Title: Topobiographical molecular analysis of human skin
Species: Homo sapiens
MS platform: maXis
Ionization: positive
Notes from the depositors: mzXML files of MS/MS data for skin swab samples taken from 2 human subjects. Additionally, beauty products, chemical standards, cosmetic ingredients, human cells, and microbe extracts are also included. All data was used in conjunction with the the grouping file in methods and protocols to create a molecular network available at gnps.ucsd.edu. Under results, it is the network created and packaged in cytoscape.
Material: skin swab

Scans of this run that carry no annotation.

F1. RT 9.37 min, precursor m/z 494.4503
ions <- data.frame(mass = c(99.044, 101.057, 105.032, 105.070, 107.087, 117.070, 119.085, 133.101, 134.106, 142.079, 147.116, 157.099, 163.076, 175.112, 187.775, 193.123, 194.123, 195.129, 239.195, 297.280, 298.281, 449.386),
  rel = c(23, 7, 4, 12, 4, 5, 11, 14, 6, 7, 7, 7, 21, 30, 4, 100, 13, 5, 4, 14, 7, 4))

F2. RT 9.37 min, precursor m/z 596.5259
ions <- data.frame(mass = c(111.080, 121.099, 125.097, 135.076, 139.111, 145.106, 149.092, 151.113, 159.117, 167.109, 183.109, 195.100, 213.114, 215.149, 259.169, 277.177, 279.232, 295.190, 296.193, 411.361, 412.365, 593.518),
  rel = c(14, 8, 10, 7, 8, 8, 7, 9, 7, 9, 7, 9, 11, 7, 15, 8, 8, 57, 22, 100, 18, 16))

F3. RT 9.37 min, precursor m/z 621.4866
ions <- data.frame(mass = c(143.102, 173.152, 183.102, 193.146, 214.153, 227.204, 231.191, 233.175, 243.175, 252.197, 269.717, 273.192, 277.177, 278.186, 301.227, 305.217, 309.176, 365.136, 389.308, 522.863, 604.490, 619.429),
  rel = c(53, 82, 84, 60, 58, 100, 73, 53, 53, 60, 67, 64, 60, 60, 60, 56, 56, 91, 58, 60, 71, 67))

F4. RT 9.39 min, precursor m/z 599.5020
ions <- data.frame(mass = c(95.086, 96.090, 105.034, 121.104, 125.127, 129.061, 145.104, 167.105, 169.084, 201.160, 255.230, 293.163, 295.189, 308.235, 339.292, 343.237, 411.363, 412.366, 413.361, 415.221, 597.463, 599.507),
  rel = c(11, 6, 7, 9, 6, 6, 8, 6, 7, 6, 9, 7, 10, 7, 7, 8, 100, 42, 15, 6, 6, 7))

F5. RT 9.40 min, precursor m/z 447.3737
ions <- data.frame(mass = c(107.969, 121.028, 122.031, 139.911, 141.166, 143.011, 149.023, 150.026, 151.028, 167.034, 168.037, 169.040, 174.935, 219.057, 226.948, 293.861, 296.881, 307.187, 310.283, 365.136, 444.236, 447.369),
  rel = c(3, 6, 5, 2, 7, 3, 100, 23, 3, 30, 17, 4, 3, 2, 3, 3, 3, 5, 3, 6, 2, 3))

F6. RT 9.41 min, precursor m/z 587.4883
ions <- data.frame(mass = c(98.074, 107.968, 112.086, 113.086, 114.895, 140.816, 141.114, 142.119, 242.218, 255.231, 256.234, 269.247, 281.262, 283.262, 283.320, 366.142, 389.261, 459.953, 549.447, 573.515, 584.431, 585.401),
  rel = c(14, 8, 36, 7, 6, 6, 100, 10, 8, 10, 7, 6, 7, 25, 7, 6, 7, 6, 10, 8, 10, 7))

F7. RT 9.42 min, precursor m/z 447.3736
ions <- data.frame(mass = c(121.026, 133.085, 134.080, 141.164, 149.023, 150.028, 151.026, 167.034, 168.036, 195.122, 226.951, 307.194, 365.134, 401.067, 405.356, 433.199, 445.380),
  rel = c(9, 2, 2, 12, 100, 20, 3, 44, 4, 2, 3, 4, 4, 2, 2, 3, 2))

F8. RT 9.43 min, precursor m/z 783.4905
ions <- data.frame(mass = c(145.119, 161.092, 233.157, 279.206, 283.258, 289.153, 295.274, 298.284, 320.139, 334.206, 337.104, 338.109, 343.200, 369.238, 372.239, 374.221, 406.953, 443.277, 489.274, 505.332, 777.529, 780.571),
  rel = c(8, 10, 7, 8, 7, 8, 7, 7, 8, 8, 100, 26, 7, 9, 8, 7, 9, 8, 9, 11, 12, 12))

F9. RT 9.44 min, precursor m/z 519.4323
ions <- data.frame(mass = c(105.072, 109.063, 121.069, 123.043, 127.072, 163.078, 177.093, 178.097, 219.137, 224.904, 260.931, 263.160, 264.155, 265.164, 283.176, 291.120, 321.179, 365.140, 376.853, 477.329, 517.367, 517.452),
  rel = c(35, 35, 50, 40, 35, 33, 58, 65, 95, 48, 37, 100, 37, 37, 35, 42, 38, 58, 37, 55, 50, 40))

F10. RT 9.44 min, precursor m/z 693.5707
ions <- data.frame(mass = c(115.112, 116.080, 117.088, 123.945, 134.094, 175.136, 182.126, 251.186, 298.301, 311.297, 365.143, 377.240, 379.922, 393.206, 568.441, 678.708, 686.258, 690.457, 690.540, 690.577, 691.461, 691.512),
  rel = c(48, 78, 70, 54, 48, 84, 56, 60, 50, 50, 52, 100, 48, 48, 52, 48, 48, 56, 56, 56, 50, 78))

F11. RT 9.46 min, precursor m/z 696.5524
ions <- data.frame(mass = c(173.155, 175.135, 225.229, 231.194, 283.266, 299.236, 301.224, 309.277, 337.111, 381.105, 382.120, 389.249, 447.826, 545.344, 685.017, 685.518, 692.541, 693.328, 693.532, 694.032, 694.532, 695.036),
  rel = c(14, 5, 5, 12, 6, 5, 10, 7, 7, 6, 5, 6, 5, 5, 13, 14, 6, 6, 74, 100, 38, 23))

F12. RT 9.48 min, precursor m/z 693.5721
ions <- data.frame(mass = c(115.113, 116.117, 117.092, 173.154, 174.153, 231.192, 233.183, 243.176, 255.230, 283.260, 298.755, 309.273, 311.217, 356.781, 377.234, 381.109, 399.408, 545.360, 685.014, 685.520, 686.018, 691.536),
  rel = c(64, 21, 55, 91, 38, 29, 29, 30, 23, 25, 22, 27, 24, 30, 23, 32, 24, 30, 77, 100, 30, 33))
